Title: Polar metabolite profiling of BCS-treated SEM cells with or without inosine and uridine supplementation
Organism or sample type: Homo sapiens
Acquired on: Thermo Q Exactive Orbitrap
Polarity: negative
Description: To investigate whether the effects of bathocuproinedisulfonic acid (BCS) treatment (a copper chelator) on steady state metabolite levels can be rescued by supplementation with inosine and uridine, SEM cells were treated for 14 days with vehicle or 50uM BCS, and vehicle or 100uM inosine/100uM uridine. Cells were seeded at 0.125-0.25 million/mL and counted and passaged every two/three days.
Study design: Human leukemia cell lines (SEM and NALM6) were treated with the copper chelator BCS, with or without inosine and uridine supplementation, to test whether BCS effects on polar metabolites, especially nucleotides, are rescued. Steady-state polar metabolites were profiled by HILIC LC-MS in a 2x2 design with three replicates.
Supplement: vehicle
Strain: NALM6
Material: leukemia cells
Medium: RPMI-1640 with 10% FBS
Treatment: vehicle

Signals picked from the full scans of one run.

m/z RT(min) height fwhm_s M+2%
175.014 6.36 1.8e5 13 -
361.077 6.36 1.7e5 7 -
101.061 6.36 1.6e5 23 -
351.960 6.36 1.5e5 12 -
269.039 6.36 1.1e5 7 -
87.009 6.38 1.4e6 8 -
218.036 6.38 9.9e5 10 -
83.014 6.38 7.6e5 42 -
274.000 6.38 5.5e5 13 -
275.997 6.38 4.1e5 9 -
422.062 6.38 4.1e5 21 -
453.089 6.38 4.0e5 17 -
151.027 6.38 2.6e5 14 -
374.078 6.38 2.6e5 16 -
189.091 6.38 2.4e5 12 -
186.088 6.38 2.3e5 13 -
214.986 6.38 2.2e5 36 -
333.018 6.38 2.2e5 13 -
319.987 6.38 2.1e5 12 -
199.026 6.38 2.1e5 34 -
181.015 6.38 1.5e5 9 -
118.016 6.38 1.4e5 10 -
433.062 6.38 1.4e5 10 -
345.083 6.38 1.2e5 16 -
243.051 6.40 1.3e6 25 -
305.051 6.40 8.0e5 37 -
153.021 6.40 6.3e5 24 -
593.117 6.40 6.1e5 14 -
469.084 6.40 4.8e5 18 -
217.036 6.40 4.8e5 29 -
322.003 6.40 4.2e5 9 -
531.116 6.40 3.7e5 18 -
278.013 6.40 2.2e5 14 -
151.062 6.40 2.2e5 23 -
149.047 6.40 2.1e5 13 -
495.063 6.40 1.9e5 16 -
115.078 6.40 1.6e5 37 -
592.121 6.40 1.6e5 6 -
518.059 6.40 1.2e5 10 -
113.026 6.42 7.2e5 25 -
487.094 6.42 5.6e5 16 -
287.058 6.42 4.5e5 20 -
297.046 6.42 3.0e5 12 -
121.031 6.42 3.0e5 67 -
125.026 6.42 2.9e5 17 -
191.028 6.42 2.7e5 14 -
137.106 6.42 2.0e5 35 -
139.005 6.42 2.0e5 27 -
164.990 6.42 1.8e5 34 -
190.951 6.42 1.4e5 9 -
177.032 6.42 1.1e5 29 -
476.086 6.44 1.1e6 16 13
375.074 6.44 7.7e5 16 -
183.031 6.44 3.5e5 29 -
191.030 6.44 3.3e5 16 -
398.058 6.44 3.1e5 18 -
214.036 6.44 2.7e5 10 -
440.086 6.44 1.9e5 24 -
129.032 6.44 1.2e5 13 -
405.047 6.46 1.6e6 23 -
88.004 6.46 1.3e6 15 -
201.041 6.46 1.3e6 40 -
523.074 6.46 1.2e6 34 -
320.043 6.46 1.1e6 16 -
155.994 6.46 5.6e5 19 -
293.176 6.46 4.7e5 30 -
515.088 6.46 3.8e5 13 -
297.883 6.46 3.0e5 28 -
522.078 6.46 3.0e5 31 -
475.088 6.46 2.8e5 17 -
506.068 6.46 2.8e5 24 -
191.013 6.46 2.3e5 12 -
223.025 6.46 2.2e5 12 -
257.970 6.46 1.9e5 13 -
277.996 6.46 1.9e5 15 -
418.068 6.46 1.9e5 10 -
143.109 6.46 1.8e5 37 -
261.050 6.46 1.8e5 9 -
86.033 6.46 1.1e5 8 -
118.006 6.46 9.2e4 12 -
87.009 6.48 1.4e6 5 -
215.020 6.48 1.3e6 16 18
141.021 6.48 9.4e5 31 -
575.107 6.48 7.2e5 16 -
169.015 6.48 3.9e5 24 -
260.054 6.48 2.8e5 17 -
538.086 6.48 1.5e5 9 -
304.048 6.48 1.4e5 24 -
288.041 6.48 1.1e5 6 -
436.078 6.48 1.0e5 13 -
421.054 6.50 4.3e5 17 -
122.026 6.50 3.8e5 38 -
719.037 6.50 3.1e5 28 -
225.041 6.50 2.5e5 27 -
244.055 6.50 1.7e5 22 -
100.986 6.50 1.7e5 27 -
571.076 6.50 1.7e5 17 -
121.001 6.50 1.5e5 30 -
459.059 6.50 1.4e5 22 -
322.047 6.50 1.4e5 15 -
380.986 6.52 5.1e5 32 -
419.065 6.52 4.6e5 13 -
212.076 6.52 4.1e5 67 -
504.067 6.52 3.9e5 20 -
574.110 6.52 2.9e5 9 -
367.007 6.52 1.6e5 30 -
174.042 6.52 1.4e5 10 -
411.048 6.52 1.3e5 15 -
505.064 6.54 1.5e6 20 -
131.036 6.54 1.2e6 13 -
479.085 6.54 4.6e5 27 -
381.032 6.54 2.7e5 30 -
395.171 6.54 2.5e5 19 -
520.075 6.54 2.5e5 15 -
184.980 6.54 1.9e5 39 -
626.953 6.54 1.4e5 22 -
406.030 6.54 1.4e5 9 -
199.992 6.54 1.2e5 15 -
183.000 6.54 1.1e5 8 -
191.057 6.56 2.5e5 14 -
451.090 6.56 1.5e5 20 -
284.268 6.56 1.3e5 23 -
87.009 6.57 1.7e6 6 -
191.040 6.57 3.2e5 31 -
576.111 6.57 2.5e5 14 -
148.995 6.57 1.4e5 31 -
701.027 6.57 1.1e5 9 -
167.036 6.57 9.7e4 13 -
255.233 6.59 1.1e6 76 -
295.885 6.59 3.8e5 31 -
349.058 6.59 3.7e5 25 -
109.042 6.59 2.9e5 12 -
98.025 6.59 2.5e5 76 -
391.068 6.59 2.1e5 21 -
221.031 6.59 1.9e5 16 -
435.078 6.59 1.9e5 32 -
487.054 6.59 1.8e5 19 -
409.025 6.59 1.8e5 12 -
212.975 6.59 1.4e5 42 -
96.009 6.59 1.3e5 16 -
198.005 6.59 1.3e5 22 -
480.088 6.59 1.3e5 13 -
519.079 6.59 1.2e5 13 -
131.000 6.59 1.1e5 16 -
230.981 6.59 9.6e4 12 -
401.057 6.61 6.9e5 27 -
625.951 6.61 5.9e5 17 -
257.031 6.61 5.0e5 15 -
424.053 6.61 4.0e5 15 -
223.047 6.61 2.8e5 30 -
229.036 6.61 2.0e5 22 -
151.997 6.61 1.4e5 15 -
808.122 6.63 2.9e5 17 -
202.045 6.63 1.4e5 29 -
152.982 6.63 1.4e5 24 -
182.996 6.63 1.2e5 13 -
419.083 6.63 1.0e5 14 -
242.177 6.65 3.7e5 84 -
145.052 6.65 2.1e5 16 -
251.997 6.65 1.7e5 14 -
549.987 6.65 1.4e5 10 -
155.036 6.65 1.2e5 27 -
409.026 6.65 1.2e5 9 -
232.008 6.65 1.2e5 8 -
168.014 6.65 9.3e4 14 -
339.200 6.67 6.6e5 74 -
425.057 6.67 6.5e5 15 35
433.043 6.67 4.6e5 13 -
249.062 6.67 3.7e5 23 -
403.555 6.67 3.7e5 22 -
312.172 6.67 2.1e5 58 -
127.041 6.67 1.7e5 39 -
152.037 6.67 1.6e5 36 -
821.577 6.67 1.6e5 21 -
330.052 6.67 1.4e5 22 -
848.607 6.67 1.4e5 24 -
394.761 6.67 1.4e5 15 -
493.100 6.67 1.4e5 14 -
432.047 6.67 1.3e5 9 -
251.078 6.67 1.2e5 20 -
406.088 6.67 1.2e5 12 -
249.025 6.67 1.1e5 19 -
84.009 6.67 1.1e5 14 -
129.094 6.67 1.0e5 9 -
275.997 6.67 9.5e4 13 -
161.047 6.67 9.4e4 10 -
350.054 6.69 7.9e5 17 -
325.998 6.69 3.1e5 15 -
584.977 6.69 2.8e5 20 -
291.008 6.69 2.3e5 20 -
322.998 6.69 2.1e5 17 -
334.058 6.69 1.8e5 16 -
361.078 6.69 1.6e5 23 -
605.003 6.69 1.6e5 20 -
319.067 6.69 1.3e5 15 -
517.211 6.69 1.2e5 15 -
118.016 6.69 9.1e4 14 -
331.048 6.71 5.7e5 23 -
173.083 6.71 4.3e5 14 -
379.069 6.71 3.3e5 14 -
207.030 6.71 1.8e5 27 -
389.073 6.71 1.7e5 28 -
443.067 6.71 1.4e5 7 -
368.966 6.71 1.3e5 21 -
135.972 6.71 1.2e5 20 -
207.016 6.71 1.1e5 16 -
129.016 6.71 1.1e5 15 -
334.998 6.71 9.5e4 13 -
405.085 6.73 6.0e5 19 -
293.051 6.73 4.9e5 45 -
162.042 6.73 4.3e5 40 -
287.052 6.73 4.2e5 12 -
390.049 6.73 3.6e5 23 -
408.059 6.73 3.4e5 24 -
208.987 6.73 3.4e5 28 -
422.003 6.73 3.2e5 28 -
277.944 6.73 3.0e5 12 -
382.063 6.73 2.8e5 20 -
111.021 6.73 2.3e5 16 -
393.067 6.73 1.6e5 27 -
421.079 6.73 1.5e5 20 -
375.038 6.73 1.2e5 9 -
232.047 6.73 1.0e5 15 -
377.053 6.75 3.6e5 20 -
331.067 6.75 2.8e5 19 -
410.075 6.75 2.1e5 10 -
391.088 6.75 2.1e5 20 -
393.049 6.75 1.8e5 12 -
409.079 6.75 1.7e5 21 -
397.080 6.75 1.5e5 10 -
210.984 6.75 1.3e5 17 -
402.060 6.75 1.1e5 19 -
139.995 6.75 1.1e5 17 -
95.014 6.75 9.1e4 10 -
88.004 6.77 1.6e6 16 -
226.997 6.77 1.6e6 19 -
75.009 6.77 8.4e5 7 -
413.074 6.77 6.3e5 9 -
394.068 6.77 4.6e5 9 -
465.105 6.77 3.4e5 8 -
467.085 6.77 2.5e5 29 -
377.072 6.77 2.2e5 13 -
509.095 6.77 1.9e5 12 -
404.087 6.77 1.8e5 19 -
846.592 6.77 1.5e5 23 -
210.035 6.77 1.3e5 17 -
318.052 6.77 1.1e5 8 -
131.000 6.77 9.4e4 10 -
228.994 6.79 5.8e5 20 -
477.069 6.79 5.1e5 52 -
399.095 6.79 3.6e5 8 -
323.079 6.79 3.0e5 17 -
267.072 6.79 2.1e5 10 -
321.064 6.79 1.5e5 14 -
412.078 6.79 1.4e5 9 -
394.080 6.79 1.1e5 6 -
132.869 6.79 1.1e5 17 -
167.022 6.81 1.1e6 13 -
449.074 6.81 6.4e5 25 -
352.057 6.81 4.8e5 27 -
433.079 6.81 4.6e5 44 -
378.048 6.81 4.5e5 24 -
383.064 6.81 3.6e5 14 -
263.041 6.81 2.8e5 27 -
359.048 6.81 1.6e5 8 -
201.005 6.81 1.0e5 7 -
439.090 6.81 9.8e4 8 -
353.053 6.83 1.6e6 55 -
365.053 6.83 1.2e6 10 -
338.078 6.83 1.1e6 9 -
369.084 6.83 6.9e5 8 -
277.037 6.83 6.6e5 14 -
201.052 6.83 4.2e5 16 -
351.074 6.83 3.2e5 9 -
364.057 6.83 3.2e5 9 -
380.064 6.83 2.7e5 13 -
362.053 6.83 1.9e5 14 -
379.032 6.83 1.8e5 17 -
276.041 6.83 1.7e5 10 -
368.088 6.83 1.6e5 6 -
432.083 6.83 1.6e5 22 -
144.008 6.83 1.4e5 13 -
333.063 6.83 9.5e4 10 -
366.073 6.85 1.2e6 12 -
249.043 6.85 9.7e5 34 -
71.014 6.85 6.2e5 25 -
248.046 6.85 2.5e5 17 -
153.032 6.85 2.5e5 54 -
101.005 6.85 1.9e5 5 -
641.017 6.85 1.6e5 10 -
317.032 6.85 1.3e5 12 -
234.062 6.85 9.4e4 15 -
219.015 6.85 9.0e4 10 -
448.078 6.86 1.8e5 23 -
387.078 6.86 1.7e5 6 -
140.037 6.86 1.6e5 21 -
135.025 6.88 9.0e5 10 -
163.017 6.88 8.6e5 15 -
134.989 6.88 3.2e5 7 -
664.118 6.88 2.9e5 20 -
326.188 6.88 2.9e5 67 -
197.056 6.88 2.8e5 10 -
357.067 6.88 1.6e5 6 -
409.099 6.88 1.3e5 13 -
322.001 6.90 4.6e5 15 -
163.080 6.90 3.1e5 6 -
135.021 6.90 2.9e5 12 -
163.016 6.90 2.6e5 8 -
293.069 6.90 2.4e5 22 -
173.006 6.90 1.8e5 6 -
129.032 6.90 1.8e5 20 -
351.056 6.90 1.8e5 12 -
108.005 6.90 1.4e5 12 -
316.991 6.92 8.8e5 13 -
141.021 6.92 4.1e5 10 -
85.009 6.92 3.0e5 14 -
271.067 6.92 2.7e5 9 -
184.962 6.92 2.4e5 14 -
135.037 6.94 1.6e6 13 -
135.027 6.94 1.6e6 16 -
211.002 6.94 1.3e6 13 -
396.970 6.94 7.0e5 31 -
322.994 6.94 5.1e5 13 -
157.013 6.94 4.8e5 17 -
185.970 6.94 2.8e5 19 -
441.088 6.94 2.3e5 12 -
371.029 6.94 2.0e5 8 -
85.008 6.94 1.9e5 7 -
153.994 6.94 1.8e5 17 -
459.099 6.94 1.8e5 12 -
239.004 6.94 1.4e5 12 -
96.977 6.94 1.3e5 15 -
117.021 6.96 1.7e6 24 -
313.023 6.96 8.4e5 13 -
329.073 6.96 5.5e5 10 -
101.005 6.96 4.8e5 9 -
558.998 6.96 2.3e5 19 -
101.061 6.96 1.3e5 22 -
487.039 6.98 1.0e6 12 -
299.062 6.98 8.3e5 15 -
307.030 6.98 7.5e5 20 -
325.058 6.98 3.9e5 20 -
365.012 6.98 3.1e5 13 -
264.061 6.98 2.8e5 17 -
100.008 6.98 1.7e5 14 -
311.169 7.00 9.9e5 77 -
515.034 7.00 7.9e5 10 -
103.000 7.00 5.7e5 8 -
323.008 7.00 5.5e5 12 -
185.008 7.00 4.7e5 8 -
297.153 7.00 3.0e5 69 -
377.034 7.00 2.9e5 35 -
179.057 7.00 2.8e5 37 -
295.013 7.00 2.4e5 9 -
85.004 7.00 2.2e5 53 -
205.160 7.00 1.8e5 45 -
144.003 7.00 1.6e5 7 -
74.025 7.00 1.4e5 35 -
135.036 7.02 1.5e6 10 -
105.009 7.02 5.1e5 17 -
418.995 7.02 4.8e5 12 -
820.574 7.02 3.7e5 49 -
163.013 7.02 3.5e5 13 -
315.033 7.02 2.9e5 30 -
86.025 7.02 2.9e5 41 -
95.980 7.02 2.8e5 21 -
102.976 7.02 2.6e5 20 -
163.040 7.02 2.5e5 15 -
199.171 7.02 2.3e5 17 -
376.050 7.02 2.1e5 9 -
352.069 7.02 1.9e5 38 -
245.971 7.02 1.6e5 29 -
164.990 7.02 1.5e5 10 -
102.028 7.02 1.5e5 10 -
291.053 7.04 1.3e6 17 -
135.073 7.04 6.6e5 16 -
163.082 7.04 6.6e5 16 -
446.990 7.04 5.7e5 15 -
459.045 7.04 5.0e5 12 -
101.005 7.04 4.6e5 7 -
103.008 7.04 4.0e5 12 -
394.009 7.04 3.9e5 15 -
203.038 7.04 3.9e5 8 -
290.056 7.04 3.6e5 14 -
247.063 7.04 2.4e5 8 -
76.764 7.04 2.4e5 19 -
103.032 7.04 2.3e5 17 -
83.762 7.04 2.2e5 17 -
357.056 7.04 1.8e5 16 -
163.020 7.06 1.5e6 17 -
373.062 7.06 3.8e5 29 -
85.010 7.06 2.7e5 10 -
163.005 7.06 2.6e5 12 -
395.044 7.06 2.5e5 25 -
351.003 7.06 2.2e5 19 -
163.047 7.06 2.0e5 19 -
161.027 7.06 1.8e5 28 -
266.999 7.06 1.4e5 27 -
156.003 7.06 1.3e5 15 -
189.041 7.08 1.3e6 25 -
